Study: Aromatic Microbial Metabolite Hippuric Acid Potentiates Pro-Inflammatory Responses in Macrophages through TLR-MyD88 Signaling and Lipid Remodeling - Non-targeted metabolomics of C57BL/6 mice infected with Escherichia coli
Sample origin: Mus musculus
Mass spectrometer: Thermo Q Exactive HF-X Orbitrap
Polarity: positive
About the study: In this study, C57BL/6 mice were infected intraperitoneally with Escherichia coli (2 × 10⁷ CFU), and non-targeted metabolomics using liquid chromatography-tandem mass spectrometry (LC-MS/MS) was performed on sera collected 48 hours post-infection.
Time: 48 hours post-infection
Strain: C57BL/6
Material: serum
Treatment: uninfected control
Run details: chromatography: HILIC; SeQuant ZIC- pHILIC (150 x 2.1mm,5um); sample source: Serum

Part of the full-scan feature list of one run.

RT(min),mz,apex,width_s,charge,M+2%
5.93,150.027,8.2e5,90,-,-
5.93,240.143,6.8e5,12,-,-
5.93,144.066,5.3e5,28,-,-
5.93,75.055,4.2e5,18,-,-
5.95,204.112,1.3e6,16,-,-
5.95,314.147,8.4e5,20,-,-
5.95,320.182,5.4e5,21,-,-
5.95,329.006,5.4e5,12,-,-
5.95,313.176,4.8e5,12,-,-
5.95,102.055,4.1e5,10,-,-
5.95,115.076,3.9e5,12,-,-
5.97,204.132,1.5e6,19,-,-
5.97,68.130,4.8e5,7,-,-
5.99,204.142,1.2e6,9,-,-
5.99,207.131,1.0e6,18,-,-
5.99,102.092,6.2e5,22,-,-
6.01,202.212,3.0e6,15,-,-
6.01,117.714,1.4e6,9,-,-
6.01,203.278,8.7e5,18,-,-
6.03,204.131,4.3e6,20,-,-
6.03,193.155,4.0e6,13,-,-
6.03,118.461,1.4e6,17,-,-
6.03,58.065,1.1e6,18,-,-
6.04,204.100,3.0e6,17,-,-
6.04,204.114,2.9e6,13,-,-
6.04,321.202,2.7e6,15,-,-
6.04,204.106,1.4e6,8,-,-
6.04,204.134,1.3e6,16,-,-
6.04,204.974,9.7e5,15,-,-
6.04,213.094,7.5e5,18,-,-
6.04,176.140,3.6e5,10,-,-
6.06,58.065,3.9e6,20,-,-
6.06,59.073,1.2e6,18,-,-
6.06,288.192,8.1e5,15,-,-
6.06,59.072,6.5e5,27,-,-
6.08,119.084,5.5e6,25,-,-
6.08,205.121,4.2e6,21,-,-
6.08,132.099,2.5e6,6,-,-
6.08,73.065,1.3e6,8,-,-
6.08,132.090,1.3e6,16,-,-
6.08,51.281,1.1e6,19,-,-
6.08,51.281,9.7e5,19,-,-
6.08,263.197,8.9e5,11,-,-
6.08,201.087,7.0e5,13,-,-
6.10,92.111,6.4e6,10,-,-
6.10,145.050,2.9e6,20,-,-
6.10,118.091,2.2e6,8,-,-
6.10,118.081,2.0e6,17,-,-
6.10,236.169,1.1e6,11,-,-
6.12,210.080,5.9e5,19,-,-
6.14,189.087,3.5e6,51,-,-
6.14,218.114,7.2e5,17,-,-
6.14,123.056,6.5e5,10,-,-
6.14,206.045,5.5e5,10,-,-
6.14,206.124,5.1e5,6,-,-
6.14,101.060,3.6e5,38,-,-
6.16,204.152,5.6e5,15,-,-
6.18,118.098,2.3e6,6,-,-
6.18,370.234,1.9e6,28,-,-
6.18,134.106,1.6e6,36,-,-
6.18,204.106,1.2e6,8,-,-
6.18,173.081,1.0e6,24,-,-
6.18,84.045,8.5e5,29,-,-
6.18,72.081,5.7e5,16,-,-
6.18,102.128,5.0e5,17,-,-
6.19,162.076,2.0e6,21,-,-
6.19,339.156,1.0e6,18,-,-
6.19,169.127,5.5e5,12,-,-
6.19,148.061,5.4e5,43,-,-
6.19,160.097,5.1e5,24,-,-
6.19,262.144,3.9e5,16,-,-
6.19,79.021,3.4e5,49,-,-
6.21,496.341,5.5e6,4,-,-
6.21,520.341,4.5e6,4,-,-
6.21,226.108,4.2e5,49,-,-
6.23,85.132,6.6e6,9,-,-
6.23,212.089,1.2e6,15,-,-
6.23,198.113,3.7e5,10,-,-
6.23,117.091,3.6e5,67,-,-
6.23,167.107,3.3e5,62,-,-
6.25,208.061,1.6e6,31,-,-
6.25,201.053,5.4e5,10,-,-
6.25,251.047,5.2e5,16,-,-
6.25,75.055,4.2e5,35,-,-
6.25,420.319,3.7e5,38,-,-
6.27,149.060,5.5e5,20,-,-
6.27,86.032,3.7e5,7,-,-
6.29,212.090,1.3e6,15,-,-
6.29,162.055,1.1e6,27,-,-
6.29,190.050,7.4e5,54,-,-
6.29,186.113,7.3e5,13,-,-
6.29,115.095,6.1e5,35,-,-
6.29,183.102,3.8e5,17,-,-
6.29,87.094,3.3e5,24,-,-
6.31,137.046,5.4e6,16,-,-
6.31,84.081,1.7e6,26,-,-
6.31,280.163,5.5e5,52,-,-
6.32,144.983,1.0e6,30,-,-
6.32,276.196,9.0e5,70,-,-
6.32,286.105,8.8e5,15,-,-
6.32,304.249,6.9e5,24,-,-
6.32,215.095,6.5e5,18,-,-
6.32,313.176,6.1e5,58,-,-
6.32,120.066,3.9e5,26,-,-
6.34,114.092,5.9e6,38,-,-
6.34,172.134,2.1e6,102,-,-
6.34,118.076,1.1e6,11,-,-
6.34,199.064,8.7e5,16,-,-
6.34,258.074,3.6e5,18,-,-
6.36,114.067,6.7e6,17,-,-
6.36,496.341,4.2e6,4,1,-
6.36,520.341,3.9e6,4,1,-
6.36,522.356,1.3e6,7,-,-
6.36,269.088,1.1e6,13,-,-
6.36,544.341,1.1e6,19,-,-
6.36,147.077,1.1e6,39,-,-
6.36,129.066,8.7e5,53,-,-
6.36,111.117,6.0e5,116,-,-
6.36,146.981,5.9e5,31,-,-
6.36,139.116,5.8e5,17,-,-
6.36,212.070,4.5e5,17,-,-
6.36,399.251,4.0e5,40,-,-
6.36,344.228,4.0e5,28,-,-
6.36,180.160,3.4e5,51,-,-
6.36,236.113,3.3e5,12,-,-
6.36,400.245,3.3e5,20,-,-
6.38,343.190,2.0e6,33,-,-
6.38,213.095,9.6e5,17,-,-
6.38,112.087,7.9e5,38,-,-
6.40,173.129,1.3e6,28,-,-
6.40,153.041,8.9e5,24,-,-
6.40,91.107,5.4e5,22,-,-
6.40,255.134,4.0e5,16,-,-
6.40,659.337,3.4e5,11,-,-
6.42,91.054,1.9e6,25,-,-
6.42,73.065,6.5e5,57,-,-
6.42,115.070,3.8e5,8,-,-
6.42,174.161,3.1e5,11,-,-
6.44,133.032,6.0e6,4,-,-
6.44,69.070,1.9e6,13,-,-
6.44,172.116,1.5e6,70,-,-
6.44,83.061,1.1e6,19,-,-
6.44,80.050,8.7e5,22,-,-
6.44,239.106,6.7e5,31,-,-
6.44,237.124,3.4e5,18,-,-
6.46,192.066,1.2e6,16,-,-
6.46,115.087,6.8e5,67,-,-
6.46,228.196,3.9e5,66,-,-
6.46,350.207,3.9e5,21,-,-
6.47,209.093,6.8e6,17,1,3
6.47,212.090,1.6e6,18,-,-
6.47,94.065,9.0e5,19,-,-
6.47,213.124,6.7e5,31,-,-
6.47,115.076,5.2e5,17,-,-
6.47,146.060,3.8e5,21,-,-
6.47,344.193,3.5e5,21,-,-
6.47,217.098,3.3e5,19,-,-
6.49,136.076,7.5e5,16,-,-
6.49,354.157,4.8e5,10,-,-
6.49,82.065,4.0e5,21,-,-
6.49,468.225,3.3e5,8,-,-
6.51,522.356,3.8e6,3,-,-
6.51,524.372,2.7e6,4,-,-
6.51,138.050,2.2e6,6,1,23
6.51,132.115,9.3e5,11,-,-
6.51,132.090,8.4e5,13,-,-
6.51,369.009,5.0e5,9,-,-
6.51,286.076,4.9e5,17,-,-
6.51,129.105,4.2e5,9,-,-
6.51,296.171,4.2e5,10,-,-
6.51,332.186,3.6e5,34,-,-
6.53,234.077,3.0e6,95,1,-
6.53,100.051,1.3e6,12,-,-
6.53,138.052,8.7e5,11,-,-
6.53,250.051,8.5e5,80,-,-
6.53,133.108,4.3e5,8,-,-
6.53,118.091,3.3e5,16,-,-
6.55,132.116,5.2e5,7,-,-
6.55,187.058,3.4e5,11,-,-
6.55,97.065,3.2e5,20,-,-
6.57,212.099,2.5e6,15,-,-
6.57,182.103,2.0e6,13,-,-
6.57,201.087,7.8e5,24,-,-
6.57,114.055,7.0e5,29,-,-
6.57,221.092,6.0e5,12,-,-
6.57,222.126,5.8e5,20,-,-
6.57,212.071,5.2e5,10,-,-
6.57,58.065,4.8e5,6,-,-
6.57,147.081,4.4e5,13,-,-
6.57,365.208,3.6e5,24,-,-
6.57,353.192,3.5e5,16,-,-
6.59,141.114,6.7e6,109,-,-
6.59,88.076,3.8e6,40,-,-
6.59,150.044,8.9e5,6,-,-
6.59,196.081,8.8e5,74,-,-
6.59,61.011,6.9e5,8,-,-
6.59,150.053,5.7e5,8,-,-
6.61,107.071,4.0e5,57,-,-
6.62,135.102,4.9e6,74,-,-
6.62,195.123,4.8e6,22,-,-
6.62,150.073,1.0e6,9,-,-
6.62,111.055,4.2e5,5,-,-
6.64,87.027,1.9e6,12,-,-
6.64,218.114,1.2e6,19,-,-
6.64,162.113,8.9e5,12,-,-
6.64,222.113,5.7e5,19,-,-
6.64,168.069,5.4e5,69,-,-
6.64,150.047,5.3e5,17,-,-
6.64,157.072,5.0e5,17,-,-
6.64,212.122,4.8e5,19,-,-
6.64,342.203,4.0e5,42,-,-
6.64,257.150,4.0e5,36,-,-
6.64,91.040,3.9e5,21,-,-
6.64,129.105,3.5e5,10,-,-
6.64,134.060,3.5e5,16,-,-
6.64,333.169,3.3e5,27,-,-
6.64,212.113,3.2e5,38,-,-
6.66,114.066,3.9e6,5,-,-
6.66,106.049,6.9e5,20,-,-
6.66,388.190,6.7e5,16,-,-
6.66,174.124,6.3e5,16,-,-
6.68,130.061,2.5e6,14,-,-
6.68,150.055,1.9e6,14,-,-
6.68,659.337,8.3e5,9,-,-
6.68,150.051,7.3e5,8,-,-
6.68,156.067,4.0e5,11,-,-
6.68,212.084,3.7e5,35,-,-
6.68,318.191,3.7e5,10,-,-
6.70,134.035,2.9e6,18,-,-
6.70,150.055,2.8e6,14,-,-
6.70,151.058,2.6e6,19,-,-
6.70,150.043,8.3e5,5,-,-
6.70,150.069,5.3e5,14,-,-
6.70,155.075,5.3e5,19,-,-
6.70,133.029,5.0e5,10,-,-
6.70,134.031,4.3e5,17,-,-
6.70,140.144,4.0e5,21,-,-
6.70,142.087,3.5e5,10,-,-
6.70,383.218,3.4e5,30,-,-
6.70,157.097,3.2e5,17,-,-
6.72,102.055,3.7e6,20,-,-
6.72,155.069,3.0e6,17,-,-
6.72,109.064,2.8e6,16,-,-
6.72,135.028,2.5e6,19,-,-
6.72,212.101,1.7e6,34,-,-
6.72,224.113,1.4e6,16,-,-
6.72,56.050,1.3e6,19,-,-
6.72,222.098,1.1e6,42,-,-
6.72,107.066,8.7e5,14,-,-
6.72,142.117,5.3e5,45,-,-
6.72,58.065,5.2e5,8,-,-
6.72,133.035,4.9e5,9,-,-
6.72,371.149,4.6e5,10,-,-
6.72,228.036,4.3e5,16,-,-
6.72,173.137,3.6e5,24,-,-
6.72,147.056,3.4e5,26,-,-
6.74,212.090,2.1e6,18,-,-
6.74,157.061,2.0e6,36,-,-
6.74,361.146,1.7e6,16,-,-
6.74,111.067,5.4e5,27,-,-
6.74,105.001,5.4e5,18,-,-
6.74,159.077,4.9e5,18,-,-
6.74,616.177,3.9e5,21,-,-
6.74,74.060,3.6e5,22,-,-
6.76,134.081,4.4e5,24,-,-
6.76,105.034,4.3e5,8,-,-
6.76,367.160,3.6e5,17,-,-
6.76,140.045,3.6e5,17,-,-
6.77,419.316,1.0e6,71,-,-
6.77,153.058,8.9e5,19,-,-
6.77,150.065,8.2e5,19,-,-
6.77,149.118,7.2e5,74,-,-
6.77,199.170,6.5e5,78,-,-
6.77,150.070,4.9e5,12,-,-
6.77,212.077,3.2e5,42,-,-
6.79,88.076,3.6e6,7,-,-
6.79,496.340,1.1e6,8,-,-
6.79,520.340,1.0e6,18,-,-
6.79,61.011,8.7e5,6,-,-
6.79,109.101,8.5e5,147,-,-
6.79,111.056,5.9e5,16,-,-
6.81,91.054,1.7e6,21,-,-
6.81,195.088,1.7e6,55,-,-
6.81,212.090,1.5e6,21,-,-
6.81,423.183,6.0e5,26,-,-
6.81,141.091,4.3e5,16,-,-
6.81,95.061,4.1e5,28,-,-
6.81,169.123,3.2e5,66,-,-
6.83,188.128,2.1e6,15,-,-
6.83,136.043,6.7e5,21,-,-
6.83,201.053,5.9e5,18,-,-
6.83,297.145,3.1e5,11,-,-
6.85,315.159,1.4e6,36,1,-
6.85,105.068,6.7e5,19,-,-
6.87,239.139,6.0e6,80,-,-
6.87,139.051,5.4e6,20,-,-
6.87,119.016,1.4e6,22,-,-
6.87,536.166,4.1e5,24,-,-
6.87,205.138,3.3e5,16,-,-
6.89,135.102,4.7e6,84,-,-
6.89,148.097,4.7e6,7,-,-
6.89,487.179,3.8e6,9,1,-
6.89,455.181,1.8e6,12,1,-
6.89,173.081,9.0e5,37,-,-
6.89,113.048,5.2e5,10,-,-
6.91,88.076,3.8e6,42,-,-
6.91,204.087,2.2e6,43,-,-
6.91,126.055,7.6e5,21,-,-
6.91,245.161,5.2e5,21,-,-
6.91,266.075,5.1e5,16,-,-
6.92,58.065,1.7e6,15,-,-
6.92,448.183,8.2e5,10,-,-
6.94,118.065,5.5e6,7,-,-
6.94,204.135,2.8e6,17,-,-
6.94,186.077,8.3e5,38,-,-
6.94,348.067,5.3e5,13,-,-
6.96,188.066,1.3e6,8,-,-
6.96,188.067,9.3e5,7,-,-
6.96,240.143,8.6e5,75,-,-
6.96,301.151,7.1e5,8,-,-
6.96,417.189,6.9e5,15,-,-
6.96,188.064,5.9e5,17,-,-
6.96,143.107,4.4e5,43,-,-
6.96,203.140,4.1e5,16,-,-
6.96,95.086,3.8e5,55,-,-
6.96,140.054,3.2e5,28,-,-
6.98,132.081,4.9e6,7,-,-
6.98,245.077,2.9e6,12,1,-
6.98,59.061,2.7e6,86,-,-
6.98,188.076,1.8e6,19,-,-
6.98,188.092,6.3e5,6,-,-
6.98,256.166,5.3e5,66,-,-
6.98,359.101,4.6e5,11,-,-
6.98,367.150,4.1e5,7,-,-
6.98,310.154,3.9e5,16,-,-
6.98,265.155,3.4e5,10,-,-
6.98,193.097,3.3e5,15,-,-
7.00,261.145,6.8e6,8,1,-
7.00,209.056,8.5e5,12,-,-
7.00,338.342,6.6e5,30,-,-
7.00,426.188,5.6e5,8,-,-
7.00,155.045,4.8e5,15,-,-
7.00,174.160,4.1e5,13,-,-
7.00,189.124,3.8e5,19,-,-
7.00,232.118,3.7e5,12,-,-
7.02,416.185,3.1e6,15,-,-
7.02,212.090,1.8e6,18,-,-
7.02,158.045,9.5e5,15,-,-
7.02,267.059,8.5e5,16,-,-
7.02,283.127,4.8e5,6,-,-
7.02,214.102,4.6e5,35,-,-
7.02,244.118,4.1e5,49,-,-
7.02,283.075,3.8e5,10,-,-
7.04,132.081,6.9e6,10,-,-
7.04,195.123,3.6e6,16,-,-
7.04,170.060,3.6e6,16,1,-
7.04,175.072,3.1e6,11,1,-
7.04,155.011,2.8e6,19,-,-
7.04,91.054,2.2e6,22,-,-
7.04,206.095,2.1e6,17,1,-
7.04,130.065,1.6e6,11,-,-
7.04,173.092,1.6e6,22,-,-
7.04,143.073,1.4e6,16,-,-
7.04,160.076,1.0e6,15,-,-
7.04,172.037,7.2e5,16,-,-
7.04,51.524,3.8e5,18,-,-
7.04,280.264,3.2e5,20,-,-
7.06,51.274,3.0e6,12,-,-
7.06,142.066,1.2e6,12,-,-
7.06,117.058,1.1e6,11,-,-
7.06,308.161,9.0e5,21,1,-
7.06,115.055,7.8e5,15,-,-
7.06,181.086,4.0e5,10,-,-
7.06,179.046,3.7e5,15,-,-
7.06,497.134,3.6e5,8,-,-
7.07,72.081,3.8e6,4,-,-
7.07,205.093,2.0e6,11,-,-
7.07,205.103,2.0e6,18,-,-
7.07,74.024,1.1e6,15,-,-
7.07,98.984,8.5e5,30,-,-
7.07,205.075,5.3e5,16,-,-
7.07,188.051,4.4e5,16,-,-
7.07,304.176,3.8e5,6,-,-
7.09,188.067,1.6e6,8,-,-
7.09,189.068,8.6e5,9,-,-
7.09,231.171,5.7e5,15,-,-
7.09,133.084,5.5e5,13,-,-
7.11,295.129,5.4e6,9,1,-
7.11,177.087,4.2e5,13,-,-
7.11,235.093,4.1e5,11,-,-
7.11,113.060,3.3e5,25,-,-
7.13,118.083,9.0e5,18,-,-
7.13,163.076,4.6e5,73,-,-
7.15,176.129,1.8e6,12,1,-
7.15,431.170,5.7e5,13,-,-
7.17,243.053,1.8e6,22,1,-
7.17,143.082,9.4e5,18,-,-
7.17,196.097,7.7e5,12,-,-
7.17,249.062,7.6e5,16,-,-
7.17,158.082,3.9e5,31,-,-
